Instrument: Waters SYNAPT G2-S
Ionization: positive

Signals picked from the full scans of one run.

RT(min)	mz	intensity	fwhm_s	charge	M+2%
9.78	466.225	6.3e2	5	-	-
9.78	368.176	5.4e2	4	-	-
9.78	295.125	5.0e2	17	-	-
9.78	446.127	5.0e2	15	-	-
9.78	433.159	4.6e2	3	-	-
9.78	751.209	4.4e2	1	-	-
9.78	505.228	4.1e2	5	-	-
9.78	224.089	4.1e2	14	-	-
9.78	1057.278	4.0e2	5	-	-
9.78	564.257	3.9e2	2	-	-
9.79	324.146	6.2e2	5	-	-
9.79	517.161	4.7e2	1	-	-
9.79	512.361	6.6e2	8	1	-
9.79	982.251	6.2e2	2	-	-
9.79	556.235	4.1e2	2	-	-
9.79	430.153	6.8e2	6	-	-
9.79	981.275	5.9e2	1	-	-
9.79	364.136	5.7e2	10	-	-
9.79	1004.310	4.1e2	4	-	-
9.80	980.269	5.8e2	5	-	-
9.80	510.247	4.6e2	9	-	-
9.80	378.159	4.5e2	17	-	-
9.82	359.118	5.4e2	7	-	-
9.82	199.982	4.0e2	7	-	-
9.82	349.125	4.6e2	10	-	-
9.85	982.265	8.0e2	8	-	-
9.85	111.090	4.6e2	4	-	-
9.85	432.168	6.1e2	4	-	-
9.85	433.156	4.8e2	8	-	-
9.85	163.073	4.1e2	5	-	-
9.86	1056.278	5.6e2	5	-	-
9.86	444.168	5.4e2	5	-	-
9.86	836.225	5.2e2	9	-	-
9.86	557.220	4.2e2	2	-	-
9.86	551.245	3.9e2	8	-	-
9.86	230.245	4.8e2	8	-	-
9.86	608.298	4.6e2	6	-	-
9.88	550.241	7.2e2	2	-	-
9.88	124.085	5.0e2	7	-	-
9.88	610.178	6.0e2	2	-	-
9.88	648.280	4.2e2	5	-	-
9.88	240.229	6.5e2	2	-	-
9.88	577.245	5.0e2	9	-	-
9.88	343.146	4.0e2	3	-	-
9.89	461.198	7.6e2	12	-	-
9.89	159.074	6.5e2	9	-	-
9.89	435.170	4.9e2	11	-	-
9.89	432.167	5.8e2	3	-	-
9.89	341.177	5.1e2	3	-	-
9.90	381.074	5.7e2	14	-	-
9.90	1055.289	4.7e2	2	-	-
9.90	252.119	5.1e2	4	-	-
9.91	833.215	7.6e2	2	-	-
9.91	395.188	7.2e2	12	-	-
9.91	286.306	4.3e2	19	-	-
9.91	390.162	6.9e2	18	-	-
9.91	359.115	5.3e2	2	-	-
9.91	556.236	5.0e2	3	-	-
9.91	416.149	4.9e2	3	-	-
9.91	262.161	4.9e2	5	-	-
9.91	611.175	5.7e2	2	-	-
9.91	537.261	5.4e2	2	-	-
9.91	444.172	4.9e2	13	-	-
9.92	258.105	5.6e2	2	-	-
9.92	422.188	5.5e2	4	-	-
9.92	466.225	5.0e2	6	-	-
9.92	400.136	4.8e2	13	-	-
9.92	324.143	4.3e2	2	-	-
9.93	356.110	4.9e2	4	-	-
9.93	280.114	7.1e2	4	-	-
9.93	669.345	4.4e2	8	-	-
9.93	352.209	4.4e2	7	-	-
9.93	304.080	4.2e2	7	-	-
9.94	365.100	8.2e2	11	-	-
9.94	409.175	5.2e2	5	-	-
9.94	439.211	5.0e2	3	-	-
9.95	493.224	6.5e2	4	-	-
9.95	1055.280	4.5e2	10	-	-
9.95	752.226	4.4e2	10	-	-
9.96	532.232	7.6e2	3	-	-
9.96	391.147	7.8e2	7	-	-
9.96	432.173	7.1e2	10	-	-
9.97	550.247	5.3e2	3	-	-
9.97	397.137	5.2e2	3	-	-
9.97	489.186	4.8e2	3	-	-
9.97	701.301	4.7e2	5	-	-
9.97	374.334	4.0e2	11	-	-
10.00	329.104	4.7e2	10	-	-
10.00	533.236	5.4e2	4	-	-
10.01	373.131	5.6e2	4	-	-
10.01	255.129	4.0e2	3	-	-
10.01	329.098	6.3e2	1	-	-
10.01	152.070	4.3e2	4	-	-
10.01	536.156	4.1e2	12	-	-
10.02	491.207	4.8e2	4	-	-
10.02	532.235	7.4e2	2	-	-
10.02	550.240	6.3e2	2	-	-
10.02	359.119	4.4e2	5	-	-
10.02	517.166	4.0e2	14	-	-
10.03	324.146	6.3e2	9	-	-
